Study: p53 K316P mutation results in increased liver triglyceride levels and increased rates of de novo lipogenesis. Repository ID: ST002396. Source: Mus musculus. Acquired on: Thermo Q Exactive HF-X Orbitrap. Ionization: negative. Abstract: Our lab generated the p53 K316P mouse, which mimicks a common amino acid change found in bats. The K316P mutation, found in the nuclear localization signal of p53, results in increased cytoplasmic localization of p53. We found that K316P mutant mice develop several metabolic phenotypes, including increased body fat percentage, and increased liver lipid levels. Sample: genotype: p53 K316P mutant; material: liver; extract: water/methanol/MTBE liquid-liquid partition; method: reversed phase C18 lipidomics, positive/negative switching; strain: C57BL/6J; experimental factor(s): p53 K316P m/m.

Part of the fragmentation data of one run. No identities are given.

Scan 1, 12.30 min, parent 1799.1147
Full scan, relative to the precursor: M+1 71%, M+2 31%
m/z        Intensity
703.551    999
523.858    948
302.185    940
286.090    788
263.125    764

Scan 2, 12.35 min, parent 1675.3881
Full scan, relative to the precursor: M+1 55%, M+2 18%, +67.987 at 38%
m/z        Intensity
800.675    701
799.671    999
713.199    20
169.046    28
168.042    806

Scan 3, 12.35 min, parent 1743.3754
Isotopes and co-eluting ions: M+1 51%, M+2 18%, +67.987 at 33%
m/z        Intensity
800.669    624
799.670    999
168.042    602
153.305    79
148.486    89

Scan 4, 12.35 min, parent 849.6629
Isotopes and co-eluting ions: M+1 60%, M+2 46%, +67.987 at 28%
m/z        Intensity
799.668    333
318.100    93
168.042    668
132.070    73
78.958     999
61.914     72
61.004     124
61.001     95

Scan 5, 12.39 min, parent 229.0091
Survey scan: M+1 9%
m/z        Intensity
229.009    999

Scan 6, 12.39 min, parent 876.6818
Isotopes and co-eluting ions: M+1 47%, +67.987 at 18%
m/z        Intensity
698.830    42
655.737    49
630.824    45
582.481    47
168.042    55
119.066    37
78.958     47
61.987     999
61.006     92

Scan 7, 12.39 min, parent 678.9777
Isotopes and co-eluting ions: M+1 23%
m/z        Intensity
678.974    80
493.256    46
314.985    151
300.268    41
202.133    38
166.992    999
150.912    43
92.081     38
61.003     85
54.053     38

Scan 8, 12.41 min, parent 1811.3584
m/z        Intensity
1370.947   277
800.665    422
799.667    999
559.012    250
384.147    278
302.268    287
261.517    269
216.435    253
168.042    483
142.765    235
127.013    216
126.839    213

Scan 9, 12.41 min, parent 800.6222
m/z        Intensity
300.730    23
169.046    57
168.042    580
95.023     22
78.958     999
61.005     38

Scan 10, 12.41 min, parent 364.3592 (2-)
m/z        Intensity
364.359    999
337.347    57
321.315    50
302.228    13
216.368    44
216.342    18
195.270    12
170.719    10
167.663    11
165.626    9
148.938    9
103.060    9
90.382     10
88.835     10
80.046     9
70.873     10
60.767     18
57.033     28
54.374     9

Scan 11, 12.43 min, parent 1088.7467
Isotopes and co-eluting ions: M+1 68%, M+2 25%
m/z        Intensity
1088.734   278
1042.991   226
932.641    325
893.616    386
867.880    246
508.354    336
390.253    225
369.808    217
302.232    504
256.202    362
197.129    999
186.125    372
181.831    215
155.082    453
144.102    192
143.118    471
101.071    254

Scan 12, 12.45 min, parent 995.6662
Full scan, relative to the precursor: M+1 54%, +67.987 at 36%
m/z        Intensity
639.207    74
309.895    78
214.906    579
119.880    82
112.993    142
112.985    999
72.069     66

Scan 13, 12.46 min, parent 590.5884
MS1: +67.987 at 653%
m/z        Intensity
590.589    999
511.209    108
475.058    106
424.366    107
326.063    121
268.265    374
131.831    111
112.866    127
61.006     257

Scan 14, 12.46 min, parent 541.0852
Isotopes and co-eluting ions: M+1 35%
m/z        Intensity
497.095    999
440.992    45
331.297    46
302.190    53
257.005    58
215.077    369
214.015    51
213.014    807
195.023    83
120.064    35
73.082     37
60.922     47
60.918     61

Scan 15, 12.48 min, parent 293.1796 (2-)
m/z        Intensity
302.189    22
293.179    999
272.995    28
252.989    24
249.185    27
242.986    16
229.028    29
193.159    64
192.115    14
136.088    14
96.959     534
92.994     14
61.009     15

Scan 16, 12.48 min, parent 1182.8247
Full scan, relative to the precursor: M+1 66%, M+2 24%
m/z        Intensity
835.691    721
222.765    651
197.129    999
192.033    689

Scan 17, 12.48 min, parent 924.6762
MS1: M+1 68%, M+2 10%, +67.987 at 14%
m/z        Intensity
706.396    120
535.096    119
248.726    113
201.068    129
112.985    999
80.958     112
68.995     277

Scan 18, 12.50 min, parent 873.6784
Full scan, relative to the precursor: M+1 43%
m/z        Intensity
813.688    165
175.796    42
168.042    364
78.958     439
61.987     999
61.005     87

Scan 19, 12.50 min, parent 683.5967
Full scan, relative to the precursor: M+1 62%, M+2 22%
m/z        Intensity
337.346    197
329.237    161
219.984    160
191.186    166
85.923     152
62.957     149
61.987     999
61.003     340

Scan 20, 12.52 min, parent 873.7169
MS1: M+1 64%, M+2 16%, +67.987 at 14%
m/z        Intensity
813.684    273
713.113    85
465.035    49
374.426    49
338.774    43
308.705    46
302.183    65
203.947    48
168.042    600
108.881    45
78.958     818
66.098     42
61.987     999
61.014     77
61.011     58

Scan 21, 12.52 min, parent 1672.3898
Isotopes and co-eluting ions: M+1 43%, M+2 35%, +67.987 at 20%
m/z        Intensity
1623.929   307
800.666    554
799.670    825
541.563    311
203.725    302
168.043    999

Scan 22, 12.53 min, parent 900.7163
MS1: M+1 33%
m/z        Intensity
511.455    267
307.213    188
189.789    213
89.023     999
62.949     234

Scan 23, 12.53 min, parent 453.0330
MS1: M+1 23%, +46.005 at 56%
m/z        Intensity
453.035    999
213.015    619
178.931    74
143.011    283

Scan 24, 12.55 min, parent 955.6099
m/z        Intensity
865.602    558
481.886    625
304.849    536
302.195    999
117.022    457

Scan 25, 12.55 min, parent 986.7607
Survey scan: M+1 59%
m/z        Intensity
767.648    472
464.701    281
377.177    333
351.915    315
329.248    507
303.234    999
240.961    282
186.035    318
184.197    351
130.025    263

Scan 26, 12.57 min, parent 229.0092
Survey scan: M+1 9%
m/z        Intensity
229.009    999

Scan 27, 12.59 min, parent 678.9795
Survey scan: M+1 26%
m/z        Intensity
678.979    161
314.987    152
166.992    999
101.854    43
61.006     99
51.025     43

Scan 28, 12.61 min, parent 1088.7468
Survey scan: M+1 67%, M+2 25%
m/z        Intensity
1088.740   999
932.655    206
893.617    533
859.258    155
737.530    140
711.747    143
702.913    207
696.360    141
508.347    339
292.204    145
256.203    332
220.230    133
197.129    369
186.125    230
155.081    324
144.103    191
143.118    229
133.098    137
111.993    144

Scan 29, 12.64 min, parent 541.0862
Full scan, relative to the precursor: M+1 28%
m/z        Intensity
497.095    999
495.913    37
489.986    38
489.021    38
326.118    36
215.078    311
213.014    708
212.992    57
195.023    64
96.014     36
60.919     55

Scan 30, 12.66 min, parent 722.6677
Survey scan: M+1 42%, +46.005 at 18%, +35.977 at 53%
m/z        Intensity
435.188    562
302.194    999
284.118    586
278.808    489
65.027     463
61.007     992
61.004     588

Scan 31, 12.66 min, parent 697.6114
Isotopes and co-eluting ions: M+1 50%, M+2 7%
m/z        Intensity
624.839    73
302.191    88
217.045    228
217.019    149
214.795    80
112.902    73
64.063     68
61.987     999

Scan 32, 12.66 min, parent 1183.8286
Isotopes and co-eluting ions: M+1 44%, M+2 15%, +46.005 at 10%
m/z        Intensity
1088.398   890
706.131    999
698.039    974
681.696    890
179.987    832
100.029    839

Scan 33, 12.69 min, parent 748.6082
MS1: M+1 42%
m/z        Intensity
112.984    999
70.960     202
68.995     546
61.007     305

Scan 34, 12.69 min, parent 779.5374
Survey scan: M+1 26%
m/z        Intensity
522.346    334
261.810    360
217.952    999
110.740    331
102.182    274
83.232     289
60.687     337
57.578     330
54.598     304

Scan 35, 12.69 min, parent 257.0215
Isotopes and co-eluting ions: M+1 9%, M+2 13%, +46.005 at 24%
m/z        Intensity
236.996    132
228.989    177
217.953    126
217.929    159
216.989    376
213.014    999
194.087    65
186.934    67
140.994    86
107.117    68
92.994     66
68.972     70

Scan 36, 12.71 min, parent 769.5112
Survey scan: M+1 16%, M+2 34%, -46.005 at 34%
m/z        Intensity
687.108    983
579.593    808
103.919    999
100.025    634
61.018     765

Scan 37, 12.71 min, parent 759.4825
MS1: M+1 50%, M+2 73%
m/z        Intensity
142.876    999
82.985     434
61.002     932
56.924     509

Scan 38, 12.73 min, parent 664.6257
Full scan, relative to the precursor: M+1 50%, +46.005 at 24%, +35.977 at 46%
m/z        Intensity
664.626    881
558.588    333
530.471    369
494.209    399
337.349    520
302.189    734
278.758    344
205.118    367
194.874    344
167.130    374
150.169    331
125.035    354
115.043    329
61.007     999

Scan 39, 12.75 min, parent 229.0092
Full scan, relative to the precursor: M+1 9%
m/z        Intensity
229.009    999
214.784    9

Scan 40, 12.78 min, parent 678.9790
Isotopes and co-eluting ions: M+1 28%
m/z        Intensity
678.977    240
314.986    162
173.096    42
166.992    999
88.014     37
61.006     84
